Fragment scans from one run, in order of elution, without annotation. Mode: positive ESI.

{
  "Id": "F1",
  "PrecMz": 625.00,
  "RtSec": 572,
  "data": {"84.961": 561,"201.047": 789,"264.234": 923,"276.234": 973,"279.095": 876,"296.240": 668,"344.333": 567,"351.131": 2849,"357.148": 4270,"358.151": 691,"361.236": 9999,"362.239": 2018,"390.190": 1155,"434.216": 588,"451.231": 3762,"452.234": 875,"453.245": 1102,"457.221": 1256,"463.268": 1826,"489.339": 651,"507.294": 4885,"508.298": 1288,"513.248": 944,"533.366": 3899,"534.369": 978,"537.270": 612,"539.284": 1686,"611.306": 1122}
}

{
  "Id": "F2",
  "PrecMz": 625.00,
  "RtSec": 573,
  "data": {"201.047": 900,"264.234": 864,"276.233": 929,"279.095": 958,"296.237": 603,"351.131": 2396,"356.333": 599,"357.148": 3759,"358.152": 629,"361.236": 5634,"362.239": 1090,"390.189": 792,"434.217": 994,"451.231": 4643,"452.235": 988,"453.244": 1013,"457.221": 1280,"463.270": 728,"507.294": 9999,"508.298": 2649,"513.248": 738,"533.367": 3210,"534.370": 881,"538.426": 743,"539.284": 2079,"540.287": 608,"577.392": 980,"611.306": 1015}
}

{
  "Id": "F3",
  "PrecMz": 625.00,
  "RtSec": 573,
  "data": {"201.047": 526,"264.233": 522,"276.233": 643,"279.094": 558,"296.237": 423,"351.131": 1249,"356.334": 412,"357.148": 2115,"361.236": 1615,"405.262": 662,"413.194": 438,"427.210": 437,"434.216": 904,"451.231": 3205,"452.235": 790,"453.244": 578,"457.221": 723,"507.294": 9999,"508.297": 2600,"509.300": 543,"513.248": 467,"523.266": 607,"533.367": 1492,"538.427": 806,"539.284": 1683,"540.288": 446,"577.393": 1269,"611.307": 533}
}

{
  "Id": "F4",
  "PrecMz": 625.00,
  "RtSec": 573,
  "data": {"264.233": 469,"276.233": 583,"279.094": 433,"335.127": 514,"351.131": 966,"357.148": 1542,"361.235": 561,"405.262": 2347,"406.266": 556,"413.194": 433,"415.210": 664,"427.210": 515,"434.216": 1094,"451.231": 2944,"452.234": 635,"453.244": 455,"457.219": 440,"507.294": 9999,"508.297": 2595,"509.299": 490,"513.247": 514,"523.266": 640,"533.368": 864,"538.426": 1007,"539.284": 1902,"540.287": 495,"577.393": 1824,"578.396": 553}
}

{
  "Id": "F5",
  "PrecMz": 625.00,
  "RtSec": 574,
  "data": {"201.047": 510,"264.233": 508,"276.234": 573,"279.095": 521,"311.296": 531,"335.127": 906,"351.131": 856,"357.148": 1572,"405.262": 7821,"406.266": 1767,"413.194": 505,"415.210": 1467,"427.211": 703,"434.216": 1599,"451.231": 3491,"452.235": 828,"453.244": 510,"507.294": 9999,"508.297": 2593,"513.247": 588,"523.266": 619,"533.366": 598,"538.426": 1108,"539.284": 2269,"540.287": 584,"577.393": 2683,"578.397": 790,"623.307": 640}
}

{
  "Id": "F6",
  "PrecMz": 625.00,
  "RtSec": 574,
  "data": {"91.055": 333,"201.048": 316,"276.233": 333,"311.295": 1500,"312.296": 324,"335.127": 554,"351.131": 412,"357.148": 749,"405.262": 9999,"405.466": 342,"406.266": 2308,"407.269": 323,"415.210": 1255,"427.211": 410,"430.390": 475,"434.216": 1013,"451.231": 2304,"452.235": 512,"507.294": 3515,"508.297": 944,"515.262": 435,"538.427": 460,"539.283": 1230,"551.320": 688,"577.393": 1418,"578.395": 408,"621.419": 378,"623.304": 385}
}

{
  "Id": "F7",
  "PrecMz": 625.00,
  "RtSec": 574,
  "data": {"311.295": 2456,"312.298": 519,"335.127": 249,"351.131": 201,"357.149": 360,"390.190": 233,"405.262": 9999,"405.466": 393,"406.266": 2490,"407.268": 325,"415.210": 906,"416.213": 205,"427.211": 245,"430.390": 799,"431.393": 201,"434.216": 612,"451.231": 1681,"452.235": 372,"507.294": 1108,"508.298": 286,"515.263": 554,"539.284": 622,"551.320": 995,"552.323": 263,"577.393": 696,"578.395": 207,"621.419": 450,"623.306": 217}
}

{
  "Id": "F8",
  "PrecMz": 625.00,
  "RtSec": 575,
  "data": {"271.155": 224,"311.295": 3530,"312.298": 762,"357.148": 262,"390.190": 239,"405.262": 9999,"406.264": 2536,"407.268": 293,"415.210": 732,"427.210": 319,"430.390": 1181,"431.393": 315,"434.216": 521,"451.231": 1577,"452.234": 371,"507.294": 404,"515.263": 839,"516.266": 226,"539.284": 484,"551.320": 1642,"552.323": 472,"577.393": 399,"621.419": 670,"622.421": 218,"623.305": 202}
}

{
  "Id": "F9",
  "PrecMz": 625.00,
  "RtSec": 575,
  "data": {"311.295": 3029,"312.298": 652,"390.190": 203,"405.262": 9999,"406.266": 2062,"407.268": 203,"415.210": 433,"427.210": 513,"430.390": 997,"431.393": 255,"434.216": 399,"451.231": 1191,"452.235": 249,"515.263": 859,"516.266": 230,"539.284": 342,"551.320": 1809,"552.323": 529,"621.419": 628}
}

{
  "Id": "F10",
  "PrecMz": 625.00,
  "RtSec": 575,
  "data": {"311.295": 2583,"312.298": 571,"390.189": 207,"405.263": 9999,"406.265": 2322,"407.270": 404,"415.210": 290,"427.210": 1450,"428.213": 342,"430.390": 881,"431.393": 233,"434.216": 406,"451.231": 1050,"452.234": 226,"515.262": 970,"516.266": 264,"539.283": 355,"551.320": 2127,"552.323": 621,"567.294": 218,"621.419": 643,"623.304": 236}
}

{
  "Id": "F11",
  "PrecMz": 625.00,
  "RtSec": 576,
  "data": {"260.144": 482,"281.154": 447,"311.295": 3174,"312.297": 632,"341.176": 359,"390.190": 371,"405.262": 9999,"405.466": 357,"406.265": 2173,"415.211": 373,"421.234": 411,"427.210": 6733,"428.214": 1649,"429.220": 356,"430.390": 1041,"434.216": 793,"449.289": 844,"451.231": 1356,"515.262": 1578,"516.267": 434,"537.269": 387,"539.284": 716,"551.320": 3493,"552.323": 1009,"567.294": 377,"595.346": 364,"621.419": 929,"623.305": 539}
}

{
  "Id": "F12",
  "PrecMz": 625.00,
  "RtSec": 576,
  "data": {"210.088": 394,"235.149": 361,"260.145": 503,"263.145": 367,"281.155": 758,"311.295": 1332,"341.176": 583,"405.262": 4172,"406.266": 943,"415.211": 356,"421.234": 633,"427.211": 9999,"427.419": 397,"428.214": 2688,"429.218": 452,"430.391": 425,"434.216": 609,"449.288": 2481,"450.292": 644,"451.231": 736,"515.263": 954,"537.269": 356,"539.284": 627,"551.320": 1965,"552.324": 533,"595.346": 778,"621.420": 511,"623.305": 448}
}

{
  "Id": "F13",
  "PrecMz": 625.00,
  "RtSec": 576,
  "data": {"207.116": 280,"210.087": 404,"235.148": 423,"253.159": 317,"260.144": 407,"263.144": 361,"281.155": 856,"311.295": 453,"341.176": 659,"405.262": 1289,"406.264": 290,"415.211": 382,"421.234": 1001,"427.211": 9999,"428.214": 2295,"429.216": 398,"434.216": 319,"449.288": 5234,"450.292": 1324,"451.231": 412,"478.242": 347,"515.263": 565,"539.283": 464,"551.320": 788,"595.346": 1112,"596.350": 366,"617.328": 274,"623.305": 377}
}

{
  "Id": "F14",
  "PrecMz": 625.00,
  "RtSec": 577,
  "data": {"210.087": 333,"235.148": 316,"253.159": 276,"260.144": 296,"263.144": 333,"281.154": 702,"321.144": 254,"341.175": 549,"405.261": 334,"415.211": 478,"421.233": 1185,"427.210": 9999,"428.213": 2055,"429.215": 293,"449.288": 7470,"449.503": 282,"450.292": 1911,"451.231": 330,"451.294": 302,"465.259": 259,"478.243": 328,"515.262": 466,"539.284": 346,"540.442": 276,"595.346": 1237,"596.350": 374,"617.329": 290,"623.305": 262}
}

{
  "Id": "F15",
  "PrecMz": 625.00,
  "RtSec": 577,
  "data": {"207.117": 210,"210.087": 251,"235.149": 271,"253.159": 224,"263.144": 256,"281.155": 544,"315.182": 298,"321.145": 296,"341.176": 411,"415.210": 615,"421.234": 1256,"422.238": 232,"427.210": 9999,"428.213": 2272,"429.221": 424,"449.288": 7870,"450.293": 1894,"451.232": 264,"451.294": 278,"465.260": 301,"478.244": 381,"515.263": 532,"539.284": 317,"540.442": 466,"595.347": 1239,"596.350": 379,"617.328": 301,"623.305": 244}
}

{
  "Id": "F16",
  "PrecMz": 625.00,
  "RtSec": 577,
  "data": {"281.154": 341,"315.181": 292,"321.145": 222,"341.176": 272,"415.210": 721,"421.233": 1019,"427.210": 5131,"427.419": 226,"428.213": 1409,"429.217": 234,"449.289": 9999,"450.292": 2220,"451.234": 454,"451.296": 440,"465.260": 295,"478.242": 336,"513.247": 234,"515.262": 539,"539.283": 274,"540.442": 499,"595.346": 898,"596.349": 282,"617.328": 216}
}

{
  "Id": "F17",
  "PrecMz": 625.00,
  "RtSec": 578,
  "data": {"281.155": 280,"315.181": 264,"341.176": 203,"415.210": 752,"421.234": 684,"427.210": 3872,"428.213": 1030,"449.288": 9999,"450.292": 2551,"451.231": 270,"451.292": 343,"465.260": 256,"478.242": 321,"493.314": 364,"513.247": 294,"515.262": 454,"539.285": 244,"540.442": 437,"595.346": 561}
}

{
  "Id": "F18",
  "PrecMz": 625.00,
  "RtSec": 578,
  "data": {"281.155": 327,"341.176": 218,"360.364": 334,"415.210": 836,"421.234": 446,"427.210": 3964,"428.214": 1017,"449.288": 9999,"450.292": 2196,"451.236": 363,"451.296": 420,"465.261": 220,"478.242": 345,"493.314": 1268,"494.318": 338,"513.247": 366,"515.262": 367,"539.284": 258,"540.443": 372,"595.346": 324}
}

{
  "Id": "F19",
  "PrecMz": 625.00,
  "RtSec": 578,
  "data": {"91.055": 417,"235.149": 420,"253.159": 431,"263.145": 462,"268.301": 408,"281.154": 991,"341.176": 685,"360.364": 1326,"415.210": 1594,"416.213": 348,"421.235": 508,"427.211": 9999,"427.419": 403,"428.214": 2722,"429.218": 450,"434.216": 425,"449.288": 9218,"450.292": 2253,"451.231": 979,"451.294": 362,"478.242": 737,"493.315": 7685,"494.318": 2040,"495.322": 389,"513.247": 943,"515.262": 556,"539.283": 561,"540.442": 583}
}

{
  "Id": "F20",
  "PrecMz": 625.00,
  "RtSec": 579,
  "data": {"91.055": 364,"207.117": 389,"235.149": 448,"253.159": 443,"263.145": 477,"268.301": 406,"281.155": 1006,"301.143": 373,"341.176": 701,"359.208": 357,"360.364": 1280,"361.367": 342,"415.211": 891,"427.211": 9999,"427.420": 433,"428.214": 2929,"429.218": 459,"434.216": 443,"449.288": 3571,"450.292": 853,"451.232": 641,"478.242": 632,"493.316": 7255,"494.319": 1894,"509.289": 534,"513.247": 680,"539.284": 500,"540.443": 400}
}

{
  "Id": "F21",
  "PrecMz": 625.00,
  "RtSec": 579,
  "data": {"133.088": 263,"207.118": 259,"210.088": 258,"235.149": 322,"253.159": 280,"263.145": 350,"281.155": 620,"301.142": 289,"341.176": 495,"359.207": 347,"360.364": 712,"415.211": 335,"427.210": 8940,"428.213": 1695,"429.215": 296,"434.216": 284,"449.289": 825,"451.231": 282,"471.332": 299,"478.243": 406,"493.315": 9999,"494.318": 2364,"495.320": 539,"509.289": 519,"513.247": 341,"522.269": 277,"537.341": 265,"539.284": 357}
}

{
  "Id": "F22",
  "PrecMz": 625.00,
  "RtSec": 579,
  "data": {"133.088": 204,"210.087": 206,"235.147": 230,"263.144": 224,"281.154": 387,"301.142": 200,"341.176": 312,"359.207": 294,"360.363": 326,"427.211": 7143,"428.214": 1878,"429.220": 353,"449.289": 204,"471.333": 246,"478.242": 241,"493.316": 9999,"494.318": 2619,"495.323": 491,"509.288": 449,"522.269": 276,"537.341": 632,"539.284": 286}
}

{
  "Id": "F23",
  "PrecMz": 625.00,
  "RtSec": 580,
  "data": {"281.155": 258,"341.176": 243,"359.208": 237,"427.210": 6752,"428.215": 1629,"429.218": 211,"493.315": 9999,"494.317": 2834,"495.319": 355,"509.289": 338,"522.269": 276,"537.341": 1532,"538.344": 427,"539.283": 309}
}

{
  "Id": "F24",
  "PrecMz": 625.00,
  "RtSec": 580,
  "data": {"133.087": 239,"277.218": 205,"281.155": 220,"341.176": 203,"359.208": 204,"427.210": 6996,"428.213": 1821,"429.219": 292,"493.314": 9999,"494.318": 2381,"495.322": 432,"509.289": 280,"515.263": 372,"522.269": 348,"537.341": 3755,"538.345": 1118,"539.284": 417,"553.315": 274}
}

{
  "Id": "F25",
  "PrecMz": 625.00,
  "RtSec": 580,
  "data": {"133.087": 632,"210.088": 372,"277.218": 528,"281.155": 317,"301.143": 341,"403.234": 456,"415.209": 357,"427.211": 8861,"427.419": 356,"428.214": 2341,"429.218": 402,"493.315": 9149,"493.540": 329,"494.318": 2434,"495.322": 404,"509.287": 338,"515.263": 1578,"515.359": 746,"516.266": 374,"522.269": 849,"532.386": 370,"537.340": 9999,"538.346": 2744,"539.283": 911,"539.348": 435,"540.287": 322,"553.314": 1139,"581.366": 496}
}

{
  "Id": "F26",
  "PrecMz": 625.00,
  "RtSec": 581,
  "data": {"133.087": 410,"277.218": 356,"403.235": 342,"415.210": 211,"427.211": 3442,"428.214": 854,"493.315": 2317,"494.319": 601,"515.263": 1278,"515.360": 547,"516.267": 351,"522.270": 471,"532.387": 265,"537.340": 9999,"538.344": 2671,"539.284": 594,"539.346": 370,"553.315": 869,"554.318": 250,"581.368": 945,"582.371": 285}
}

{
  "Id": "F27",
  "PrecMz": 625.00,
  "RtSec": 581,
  "data": {"133.087": 326,"277.218": 299,"301.142": 207,"312.364": 291,"403.234": 271,"427.210": 1731,"428.214": 404,"493.315": 642,"515.263": 1125,"515.359": 441,"516.266": 311,"522.269": 322,"532.386": 209,"537.341": 9999,"538.344": 2536,"539.281": 330,"539.348": 327,"553.315": 690,"581.367": 1824,"582.371": 576}
}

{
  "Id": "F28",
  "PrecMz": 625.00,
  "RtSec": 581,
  "data": {"133.087": 377,"277.218": 334,"301.142": 230,"312.363": 463,"383.205": 239,"403.233": 246,"427.210": 1800,"428.214": 420,"493.314": 208,"515.263": 1144,"515.359": 383,"516.266": 309,"522.268": 315,"537.341": 9999,"538.344": 2561,"539.285": 486,"539.350": 483,"553.315": 593,"559.385": 233,"576.412": 226,"581.367": 4008,"582.370": 1244,"583.373": 266,"597.341": 458}
}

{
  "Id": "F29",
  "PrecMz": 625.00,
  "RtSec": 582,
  "data": {"133.087": 497,"177.113": 247,"277.218": 467,"301.143": 248,"312.364": 660,"332.332": 256,"383.205": 889,"403.234": 220,"427.210": 2939,"428.214": 718,"476.296": 222,"478.243": 259,"515.263": 1216,"515.360": 312,"516.266": 322,"522.269": 383,"537.341": 9999,"538.345": 2602,"539.285": 502,"539.347": 536,"553.315": 482,"559.386": 531,"576.412": 474,"581.367": 6362,"582.370": 1775,"583.388": 229,"597.341": 975,"598.345": 298}
}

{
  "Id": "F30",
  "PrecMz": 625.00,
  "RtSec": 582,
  "data": {"133.087": 524,"177.113": 251,"277.218": 464,"312.364": 597,"327.143": 368,"332.332": 214,"383.205": 2091,"384.209": 399,"427.211": 3589,"428.214": 901,"447.260": 231,"478.243": 262,"498.309": 261,"515.263": 944,"516.267": 246,"522.270": 283,"537.341": 2939,"538.345": 837,"539.284": 530,"553.316": 234,"559.386": 655,"576.412": 614,"581.367": 9999,"582.373": 2895,"583.371": 460,"597.341": 1172,"598.345": 348,"623.305": 224}
}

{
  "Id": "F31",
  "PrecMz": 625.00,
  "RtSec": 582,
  "data": {"133.087": 469,"177.113": 223,"277.217": 417,"281.145": 204,"312.363": 378,"327.142": 544,"383.205": 3320,"384.208": 737,"427.210": 3210,"428.213": 827,"478.242": 215,"498.309": 247,"515.262": 728,"516.266": 202,"537.340": 1023,"538.344": 287,"539.284": 429,"559.385": 555,"576.411": 527,"581.367": 9999,"582.371": 3169,"583.373": 576,"597.341": 992,"598.344": 286,"620.438": 282,"623.305": 203}
}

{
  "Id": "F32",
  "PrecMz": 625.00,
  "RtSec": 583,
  "data": {"133.087": 471,"177.113": 250,"267.123": 245,"277.217": 421,"281.144": 312,"312.364": 288,"327.143": 952,"383.205": 4834,"384.210": 868,"427.210": 3134,"428.213": 796,"478.242": 201,"515.263": 746,"520.323": 265,"537.341": 366,"539.284": 380,"559.385": 462,"576.412": 407,"581.367": 9999,"582.371": 2995,"583.374": 540,"597.341": 797,"598.344": 235,"603.411": 359,"620.438": 540,"623.305": 240}
}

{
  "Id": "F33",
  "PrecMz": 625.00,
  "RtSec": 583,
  "data": {"89.060": 204,"129.019": 228,"133.087": 525,"177.113": 260,"267.122": 445,"277.217": 463,"281.141": 438,"327.142": 1461,"328.146": 217,"383.205": 9999,"384.209": 1969,"385.210": 381,"427.210": 2607,"428.213": 592,"515.263": 737,"520.322": 241,"539.284": 327,"542.335": 214,"559.386": 309,"576.412": 270,"581.367": 4431,"582.370": 1404,"583.373": 298,"597.341": 533,"603.411": 537,"620.438": 784,"621.441": 261,"623.305": 270}
}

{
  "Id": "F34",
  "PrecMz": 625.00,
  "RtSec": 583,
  "data": {"133.087": 201,"267.122": 238,"327.143": 671,"383.205": 9999,"384.209": 1857,"427.211": 565,"581.369": 684,"582.373": 215,"620.440": 278}
}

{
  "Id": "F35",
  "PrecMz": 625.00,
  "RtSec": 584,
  "data": {"267.121": 330,"281.138": 220,"327.142": 814,"383.205": 9999,"384.208": 1843,"385.210": 217,"427.210": 331,"581.367": 319,"620.438": 231}
}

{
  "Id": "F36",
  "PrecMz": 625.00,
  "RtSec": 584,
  "data": {"267.121": 327,"281.137": 201,"327.142": 762,"383.205": 9999,"384.209": 1887,"385.212": 235}
}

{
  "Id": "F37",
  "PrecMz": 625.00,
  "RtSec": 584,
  "data": {"228.233": 273,"267.121": 295,"327.142": 668,"383.205": 9999,"384.208": 1866,"385.210": 280}
}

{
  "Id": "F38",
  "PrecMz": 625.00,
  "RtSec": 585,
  "data": {"228.233": 494,"267.122": 260,"327.143": 570,"383.205": 9999,"384.209": 1854,"385.211": 273}
}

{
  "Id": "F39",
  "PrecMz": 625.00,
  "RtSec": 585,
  "data": {"228.233": 830,"267.121": 237,"327.142": 503,"383.205": 9999,"384.208": 1838,"385.213": 262}
}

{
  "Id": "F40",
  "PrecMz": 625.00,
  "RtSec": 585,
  "data": {"228.234": 1235,"229.237": 227,"267.122": 200,"327.142": 425,"383.204": 9999,"384.207": 1720,"385.209": 302}
}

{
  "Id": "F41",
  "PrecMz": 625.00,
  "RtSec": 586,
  "data": {"133.087": 282,"228.233": 2085,"229.236": 381,"327.142": 373,"383.205": 9999,"384.209": 1874,"385.213": 328,"515.263": 244,"539.284": 228,"623.305": 267}
}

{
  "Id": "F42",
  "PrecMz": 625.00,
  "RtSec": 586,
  "data": {"88.076": 628,"89.060": 466,"102.092": 605,"133.087": 1225,"177.113": 681,"228.233": 8608,"229.236": 1479,"267.122": 356,"277.217": 755,"321.242": 392,"327.143": 749,"371.164": 478,"383.205": 9999,"384.209": 1915,"412.244": 366,"427.210": 757,"513.248": 433,"515.263": 1179,"522.269": 751,"539.284": 1058,"566.295": 400,"601.300": 601,"608.374": 368,"623.306": 1338}
}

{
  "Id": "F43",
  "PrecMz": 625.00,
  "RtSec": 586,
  "data": {"88.076": 673,"89.060": 725,"102.092": 655,"133.087": 1963,"177.112": 1196,"228.233": 9999,"229.236": 1590,"277.217": 1252,"321.242": 655,"371.164": 950,"383.204": 6616,"384.208": 1219,"412.243": 1179,"427.210": 1498,"434.256": 847,"513.247": 719,"515.262": 1975,"522.268": 1071,"539.283": 1517,"566.295": 950,"601.300": 1368,"623.305": 2201}
}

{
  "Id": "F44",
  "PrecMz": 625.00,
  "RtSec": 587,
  "data": {"89.060": 1265,"133.086": 3581,"177.113": 1925,"228.233": 9999,"229.236": 1514,"277.217": 2052,"321.241": 1135,"371.163": 1936,"383.204": 4875,"412.244": 3059,"412.744": 1232,"427.209": 3254,"434.256": 3491,"434.757": 1549,"513.248": 1351,"515.262": 4111,"522.268": 1592,"539.284": 2510,"566.294": 2130,"601.300": 3003,"623.305": 4336}
}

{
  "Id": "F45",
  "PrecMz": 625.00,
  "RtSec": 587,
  "data": {"89.060": 2023,"133.087": 5561,"177.112": 2959,"228.233": 6816,"277.217": 3095,"279.095": 1966,"371.163": 3344,"383.204": 4052,"412.244": 5331,"412.745": 2253,"427.210": 5966,"434.257": 9999,"434.759": 4868,"456.270": 4843,"456.771": 2148,"493.314": 2024,"513.247": 3398,"515.263": 9169,"516.267": 2610,"539.284": 3847,"566.295": 3955,"601.300": 5063,"623.305": 7992}
}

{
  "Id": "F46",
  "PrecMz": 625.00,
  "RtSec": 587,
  "data": {"133.087": 3693,"177.113": 2174,"201.047": 1636,"228.233": 2019,"277.217": 1982,"279.095": 1682,"371.163": 2671,"383.205": 2459,"399.181": 1918,"412.243": 3322,"427.209": 4592,"434.256": 9770,"434.758": 4836,"435.258": 1474,"456.269": 7499,"456.771": 3769,"478.281": 1981,"513.247": 3559,"515.262": 9999,"516.266": 2754,"537.321": 1946,"539.284": 3195,"566.295": 3186,"601.300": 3650,"623.305": 6933}
}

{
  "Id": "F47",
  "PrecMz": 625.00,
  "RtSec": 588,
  "data": {"133.087": 2558,"177.113": 1395,"201.048": 1369,"277.218": 1376,"279.095": 1289,"371.164": 2175,"383.206": 1473,"399.181": 1772,"412.243": 1525,"427.210": 3440,"434.257": 7328,"434.758": 3386,"456.270": 8720,"456.772": 4338,"457.273": 1315,"478.282": 3610,"478.786": 1839,"513.248": 3156,"515.263": 9999,"516.268": 2561,"539.284": 2510,"566.295": 2281,"601.300": 2356,"610.321": 1248,"623.306": 5590}
}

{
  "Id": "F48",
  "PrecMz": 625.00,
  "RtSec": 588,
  "data": {"133.087": 2095,"201.047": 1206,"279.094": 1261,"330.316": 1132,"371.163": 2209,"383.204": 1274,"399.179": 2024,"427.209": 3000,"434.256": 5239,"434.757": 2422,"456.269": 9623,"456.771": 4841,"457.273": 1505,"478.280": 6904,"478.784": 3130,"479.285": 1212,"500.295": 1932,"513.247": 2878,"515.262": 9999,"516.266": 2605,"537.337": 1360,"539.283": 2324,"566.295": 2057,"569.313": 1094,"581.335": 1554,"601.300": 2342,"610.321": 1282,"623.305": 5649}
}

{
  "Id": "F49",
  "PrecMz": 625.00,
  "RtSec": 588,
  "data": {"133.087": 1858,"201.047": 1431,"279.095": 1437,"330.315": 1318,"371.164": 2683,"399.179": 2234,"427.210": 3474,"434.256": 3340,"434.758": 1472,"456.269": 9345,"456.772": 4802,"457.273": 1454,"478.281": 9647,"478.785": 4758,"479.285": 1521,"500.296": 4262,"500.798": 2241,"513.247": 2505,"515.262": 9999,"516.267": 2749,"537.338": 1582,"539.284": 2268,"566.295": 1769,"569.314": 1202,"581.335": 2492,"601.300": 2477,"610.322": 1549,"623.305": 6284}
}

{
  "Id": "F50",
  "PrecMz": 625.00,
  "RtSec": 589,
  "data": {"133.087": 1544,"201.047": 1484,"279.095": 1700,"330.316": 1388,"365.147": 1086,"371.164": 2347,"399.180": 2088,"427.210": 3222,"434.256": 1606,"456.270": 6396,"456.772": 2959,"478.282": 9999,"478.785": 4733,"479.287": 1671,"500.295": 6035,"500.798": 3156,"513.248": 1777,"515.263": 8500,"516.267": 2352,"522.308": 2290,"522.812": 1131,"537.338": 1242,"539.283": 1778,"566.295": 1230,"581.338": 2912,"601.300": 2575,"610.321": 1605,"623.305": 5810}
}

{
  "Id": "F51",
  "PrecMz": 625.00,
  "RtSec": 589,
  "data": {"133.087": 1633,"201.047": 1474,"279.095": 1582,"330.316": 1357,"371.164": 2851,"399.180": 1876,"409.221": 1197,"411.095": 1710,"427.211": 3569,"456.270": 3886,"456.772": 1507,"478.282": 8349,"478.785": 4121,"479.285": 1369,"500.296": 7768,"500.798": 3794,"501.300": 1521,"513.248": 1448,"515.263": 9999,"516.267": 2832,"522.309": 3991,"522.811": 2030,"539.284": 1683,"544.321": 1225,"581.343": 3637,"601.301": 2700,"610.322": 1522,"623.305": 6220}
}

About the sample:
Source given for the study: cover crops
Setting: hydroponic
Method: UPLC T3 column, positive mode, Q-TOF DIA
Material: root exudate
Project: CoverCrop RootExudates LCMS/MS DIA
Tags: cover crops, root exudates
